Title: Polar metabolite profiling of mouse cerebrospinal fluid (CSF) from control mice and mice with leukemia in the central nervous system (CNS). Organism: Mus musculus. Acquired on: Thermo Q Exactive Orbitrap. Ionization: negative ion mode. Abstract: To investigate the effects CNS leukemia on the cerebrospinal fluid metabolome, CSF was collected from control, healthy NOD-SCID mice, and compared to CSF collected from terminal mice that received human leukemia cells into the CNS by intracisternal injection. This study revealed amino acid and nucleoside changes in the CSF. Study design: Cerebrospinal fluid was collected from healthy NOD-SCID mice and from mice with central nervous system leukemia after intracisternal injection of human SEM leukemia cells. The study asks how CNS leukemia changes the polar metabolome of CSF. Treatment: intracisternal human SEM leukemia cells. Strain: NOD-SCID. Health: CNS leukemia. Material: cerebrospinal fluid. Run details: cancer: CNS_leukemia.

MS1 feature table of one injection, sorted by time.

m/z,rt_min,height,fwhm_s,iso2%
310.935,17.50,6.7e5,16,-
227.966,17.50,5.1e5,5,-
641.781,17.50,4.4e5,10,-
230.936,17.52,2.7e6,41,-
162.954,17.52,1.2e6,10,-
779.735,17.52,1.1e6,14,-
832.716,17.52,9.8e5,13,-
885.698,17.52,8.9e5,10,-
852.715,17.52,7.4e5,14,-
905.695,17.52,6.6e5,11,-
938.678,17.52,5.8e5,11,-
124.972,17.52,4.3e5,22,-
129.019,17.55,1.6e6,8,-
693.766,17.55,1.4e6,16,-
746.748,17.55,1.1e6,14,-
145.014,17.55,8.8e5,10,-
356.375,17.55,6.9e5,3,-
376.908,17.55,4.6e5,27,-
111.056,17.55,4.1e5,6,-
257.982,17.57,1.6e6,4,-
640.782,17.57,1.4e6,17,-
416.948,17.57,8.7e5,8,-
587.799,17.57,8.8e5,14,-
259.985,17.57,7.5e5,24,-
456.940,17.57,5.8e5,4,-
227.022,17.57,5.7e5,27,-
372.958,17.57,5.5e5,22,-
534.815,17.57,4.3e5,13,-
376.870,17.57,4.2e5,17,-
628.773,17.60,4.1e6,19,-
562.800,17.60,4.1e6,19,-
840.705,17.60,2.9e6,17,11
946.670,17.60,1.7e6,16,-
620.786,17.60,1.6e6,15,-
673.770,17.60,1.5e6,15,-
726.752,17.60,1.4e6,16,-
162.968,17.60,1.1e6,11,-
82.975,17.60,6.2e5,6,-
356.874,17.60,6.1e5,19,-
438.930,17.60,6.0e5,24,-
